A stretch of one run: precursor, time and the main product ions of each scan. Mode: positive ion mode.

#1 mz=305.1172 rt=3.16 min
85.0573:33 86.0021:33 88.0735:33 107.0497:33 116.0159:33 127.0143:100 127.0238:67 143.0238:67 153.0343:67 155.0540:33 170.0529:33 189.0239:33 256.0598:33 287.1444:33

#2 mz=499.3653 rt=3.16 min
44.0485:8 86.0986:8 104.1100:79 105.1060:17 106.1110:17 107.1195:8 177.0408:8 184.0703:100 185.0841:17 186.0718:25 187.0891:8 338.0569:8 456.2850:8 476.3111:25 476.3233:17 479.3244:8 481.3108:8 481.3509:17 494.3304:45

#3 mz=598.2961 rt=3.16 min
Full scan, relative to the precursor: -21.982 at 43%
184.0760:33 266.0952:33 284.9959:33 338.0362:33 344.0568:33 344.0724:67 362.0788:100 362.1029:67

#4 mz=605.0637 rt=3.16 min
133.0599:50 177.0390:50 184.0779:50 285.0528:100 444.0789:50

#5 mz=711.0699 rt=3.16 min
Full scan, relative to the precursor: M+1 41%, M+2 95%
177.0464:5 283.0563:5 336.0497:28 336.0704:20 338.0439:91 340.0467:35 340.0752:5 355.0674:5 387.8324:5 389.0565:41 389.0732:10 390.0578:5 391.0576:100 392.0447:5 393.0609:42 393.0887:5 442.0291:5 442.0646:15 442.0764:10 444.0137:5 444.0434:34 444.0700:52 445.0359:5 446.0503:25 446.0919:15 497.0586:5 499.0751:5

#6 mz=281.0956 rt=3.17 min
88.0247:67 120.0800:33 134.0603:33 135.0203:67 135.0334:100 151.0245:33 161.0354:33 178.0632:33 235.0789:33

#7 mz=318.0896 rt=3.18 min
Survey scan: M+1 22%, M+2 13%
116.0146:52 130.0686:100 144.0088:13 162.0179:13 169.0687:26 182.0894:26 215.0526:13 215.0670:26

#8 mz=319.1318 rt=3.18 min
81.0684:33 86.0023:33 109.0612:33 116.0176:33 123.0207:67 130.0654:33 131.0658:33 138.0912:33 141.0295:67 167.0448:67 167.0539:67 184.0725:100 184.0839:100 184.0954:67 216.0718:33 216.1193:67

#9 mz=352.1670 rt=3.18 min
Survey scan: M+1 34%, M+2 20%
94.0262:50 120.0787:100 130.0702:50 132.0796:50 159.0800:50 188.0594:50

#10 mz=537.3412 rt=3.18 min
184.0744:100 221.0827:8 282.0387:8

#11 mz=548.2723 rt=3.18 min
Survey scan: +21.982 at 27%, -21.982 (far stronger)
80.9457:6 116.0676:6 133.0876:6 184.0592:6 184.0725:45 312.7539:6 336.0399:6 407.2423:6 425.2515:6 487.1869:13 487.2303:45 487.2458:6 505.1877:19 505.2256:100 530.2404:6 548.2656:76

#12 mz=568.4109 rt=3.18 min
104.1058:60 184.0611:20 184.0744:100 409.3151:20 437.3154:20 550.3075:40 564.2564:20

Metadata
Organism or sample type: Homo sapiens
Acquired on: ABI Sciex 6600 TripleTOF
This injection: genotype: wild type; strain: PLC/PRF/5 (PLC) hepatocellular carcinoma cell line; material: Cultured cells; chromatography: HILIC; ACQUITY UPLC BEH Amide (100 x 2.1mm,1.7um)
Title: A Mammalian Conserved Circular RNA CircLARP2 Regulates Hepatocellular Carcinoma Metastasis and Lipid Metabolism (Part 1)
